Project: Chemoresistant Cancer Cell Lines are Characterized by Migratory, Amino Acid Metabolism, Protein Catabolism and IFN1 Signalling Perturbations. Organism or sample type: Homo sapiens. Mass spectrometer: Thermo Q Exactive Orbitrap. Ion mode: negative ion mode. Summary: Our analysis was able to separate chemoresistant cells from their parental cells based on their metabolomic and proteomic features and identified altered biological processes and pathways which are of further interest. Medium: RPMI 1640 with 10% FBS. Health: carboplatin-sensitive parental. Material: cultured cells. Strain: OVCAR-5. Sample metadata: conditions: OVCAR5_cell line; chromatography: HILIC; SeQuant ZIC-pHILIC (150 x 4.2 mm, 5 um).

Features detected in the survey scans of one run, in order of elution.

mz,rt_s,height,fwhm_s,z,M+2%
158.944,1296,2.4e5,156,-,-
96.969,1301,2.4e6,13,-,-
90.971,1306,4.3e5,15,-,-
105.936,1309,8.2e5,56,-,-
145.098,1315,1.2e6,17,-,-
96.969,1316,2.8e6,10,-,-
100.985,1316,8.3e5,5,-,-
94.980,1322,1.6e6,75,-,-
100.985,1322,7.4e5,7,-,-
90.971,1323,4.0e5,8,-,-
216.928,1326,2.6e5,95,-,-
100.985,1328,7.7e5,38,-,-
194.946,1332,3.4e5,90,-,-
94.993,1340,2.4e5,18,-,-
96.969,1353,2.8e6,20,-,-
94.993,1364,3.4e5,26,-,-
96.969,1374,2.6e6,10,-,-
96.935,1374,3.4e5,247,-,-
100.985,1376,6.8e5,18,-,-
96.969,1383,2.5e6,28,-,-
172.958,1384,2.4e5,50,-,-
293.063,1385,3.2e5,40,-,-
105.936,1390,7.2e5,25,-,-
229.062,1391,2.4e5,31,-,-
195.086,1391,8.2e5,30,-,-
369.197,1391,5.6e5,22,-,-
271.081,1392,7.2e5,31,1,-
445.192,1392,2.7e5,22,1,-
521.326,1393,3.9e5,17,1,-
253.028,1393,2.9e5,28,-,-
131.082,1394,2.5e6,23,-,-
183.112,1394,5.0e5,24,-,-
174.101,1395,4.4e5,23,-,-
347.215,1396,1.3e6,19,-,-
173.116,1396,2.6e5,21,-,-
156.078,1397,2.8e5,22,-,-
257.086,1397,2.4e5,30,-,-
90.028,1400,2.3e5,267,-,-
90.971,1404,4.2e5,25,-,-
96.969,1418,2.3e6,19,-,-
94.980,1418,1.3e6,35,-,-
90.971,1420,3.9e5,12,-,-
94.993,1421,4.7e5,55,-,-
100.985,1422,6.8e5,63,-,-
214.798,1428,6.6e5,195,-,-
90.971,1431,4.0e5,15,-,-
216.795,1435,3.7e5,146,-,-
236.759,1436,1.3e6,208,-,-
212.800,1436,4.5e5,193,-,-
96.969,1439,2.2e6,11,-,-
96.969,1444,2.2e6,8,-,-
96.969,1449,2.0e6,9,-,-
94.980,1450,1.2e6,9,-,-
153.067,1450,3.4e5,61,-,-
100.985,1454,5.9e5,10,-,-
90.971,1457,4.0e5,22,-,-
332.659,1462,4.8e5,174,-,-
96.969,1463,2.1e6,28,-,-
100.985,1463,6.4e5,12,-,-
330.662,1472,4.2e5,175,-,-
94.980,1474,1.3e6,28,-,-
100.985,1475,6.2e5,18,-,-
105.936,1476,5.2e5,5,-,-
334.657,1485,3.3e5,123,-,-
105.936,1486,5.5e5,7,-,-
94.980,1495,1.1e6,32,-,-
100.985,1496,5.3e5,9,-,-
100.985,1501,5.2e5,6,-,-
96.969,1502,1.8e6,16,-,-
90.971,1504,4.1e5,22,-,-
94.993,1505,5.7e5,186,-,-
105.936,1508,5.2e5,10,-,-
90.971,1512,4.0e5,18,-,-
105.936,1521,4.9e5,12,-,-
94.980,1529,1.0e6,51,-,-
105.936,1536,4.8e5,9,-,-
105.936,1542,4.7e5,5,-,-
90.971,1545,4.5e5,27,-,-
118.933,1550,6.6e5,216,-,-
105.936,1555,4.8e5,11,-,-
100.985,1559,5.9e5,74,-,-
105.936,1559,5.0e5,15,-,-
90.971,1564,4.9e5,45,-,-
105.936,1586,5.2e5,34,-,-
100.985,1587,5.8e5,12,-,-
90.971,1598,4.5e5,22,-,-
100.985,1606,5.8e5,17,-,-
100.985,1615,5.8e5,15,-,-
136.863,1619,2.2e6,8,-,-
310.733,1620,2.8e6,6,-,-
208.934,1620,2.4e6,5,-,-
174.828,1620,2.3e6,5,-,-
316.726,1620,1.7e6,6,-,-
293.175,1620,1.4e6,9,1,-
210.931,1620,1.0e6,5,-,-
227.793,1620,9.3e5,7,-,-
154.947,1620,7.5e5,8,-,-
197.852,1620,7.2e5,4,-,-
232.924,1620,6.7e5,5,-,-
218.828,1620,6.2e5,7,-,-
195.855,1620,6.1e5,4,-,-
176.825,1620,5.9e5,4,-,-
199.850,1620,5.5e5,4,-,-
383.697,1620,5.5e5,7,-,-
286.912,1620,5.3e5,5,-,-
385.695,1620,4.4e5,7,-,-
173.957,1620,4.3e5,8,-,-
318.724,1620,3.8e5,6,-,-
235.953,1620,3.6e5,5,-,-
98.967,1620,3.2e5,7,-,-
407.656,1620,2.9e5,6,-,-
381.699,1620,2.8e5,7,-,-
209.934,1620,2.4e5,5,-,-
167.836,1621,2.5e6,6,-,-
403.661,1621,1.8e6,6,-,-
171.831,1621,1.8e6,6,-,-
401.663,1621,1.7e6,6,-,-
170.997,1621,1.2e6,7,1,-
127.897,1621,1.1e6,7,-,-
405.658,1621,9.1e5,6,-,-
399.665,1621,7.4e5,6,-,-
157.123,1621,5.4e5,10,1,-
173.829,1621,5.3e5,6,-,-
490.595,1621,4.6e5,7,-,-
484.879,1621,4.1e5,5,1,-
196.853,1621,3.1e5,7,-,-
139.007,1621,2.9e5,12,-,-
301.767,1622,2.7e6,7,1,-
307.761,1622,8.1e5,7,-,-
94.993,1622,6.5e5,5,-,-
492.593,1622,6.1e5,7,-,-
136.051,1622,4.5e5,8,-,-
194.855,1622,3.4e5,7,-,-
494.592,1622,3.4e5,7,-,-
414.875,1622,3.2e5,6,-,-
199.134,1622,2.4e5,389,-,-
149.060,1622,2.3e5,7,-,-
392.697,1623,1.5e6,7,1,79
171.139,1623,9.1e5,7,1,-
348.911,1623,8.9e5,6,1,-
390.699,1623,7.9e5,7,-,-
234.913,1623,6.8e5,6,-,-
330.900,1623,5.4e5,6,1,-
396.693,1623,5.3e5,7,-,-
426.888,1623,5.0e5,6,-,-
113.035,1623,3.8e5,7,-,-
98.024,1623,3.3e5,8,-,-
121.029,1623,3.0e5,23,-,-
125.035,1623,2.6e5,8,-,-
130.931,1624,1.4e6,43,-,-
252.924,1624,1.2e6,6,-,-
336.898,1624,7.7e5,7,1,-
276.931,1624,7.2e5,6,-,-
132.929,1624,6.7e5,42,-,-
185.154,1624,6.2e5,6,1,-
481.630,1624,5.5e5,6,-,-
485.626,1624,3.6e5,6,-,-
104.928,1624,3.3e5,12,-,-
270.934,1624,2.8e5,6,-,-
312.890,1624,2.7e5,5,-,-
241.181,1624,2.3e5,8,-,-
122.036,1624,2.3e5,9,-,-
328.924,1625,1.8e6,6,1,-
95.980,1625,1.7e6,7,-,-
406.901,1625,1.6e6,8,1,-
96.977,1625,1.1e6,7,-,-
483.628,1625,5.6e5,6,-,-
258.920,1625,5.0e5,7,-,-
109.040,1625,4.0e5,13,-,-
198.954,1625,3.9e5,10,-,-
372.914,1625,2.4e5,6,-,-
288.057,1625,2.3e5,7,-,-
250.947,1626,1.9e6,9,-,-
408.891,1626,8.0e5,6,1,-
254.912,1626,5.0e5,6,-,-
154.960,1626,4.9e5,13,-,-
356.897,1626,4.4e5,5,-,-
155.997,1626,4.0e5,8,-,-
278.920,1626,3.4e5,6,-,-
138.970,1626,2.9e5,6,-,-
138.987,1626,2.6e5,6,-,-
338.886,1626,2.4e5,6,-,-
232.936,1626,2.3e5,7,-,-
191.019,1627,2.1e6,16,-,-
172.970,1627,1.9e6,15,-,-
194.946,1627,1.5e6,7,-,-
176.936,1627,5.1e5,8,-,-
410.880,1627,2.9e5,6,-,-
94.993,1628,2.3e6,7,-,-
308.057,1628,1.4e6,14,-,-
306.076,1628,1.2e6,18,-,-
312.904,1628,2.3e5,7,-,-
168.050,1628,5.9e5,40,-,-
156.948,1629,6.1e5,20,-,-
230.154,1629,3.0e5,16,-,-
234.926,1629,2.7e5,10,-,-
220.146,1630,7.4e5,24,-,-
106.041,1630,5.0e5,9,-,-
276.196,1631,3.8e5,30,-,-
549.305,1633,2.1e6,26,-,-
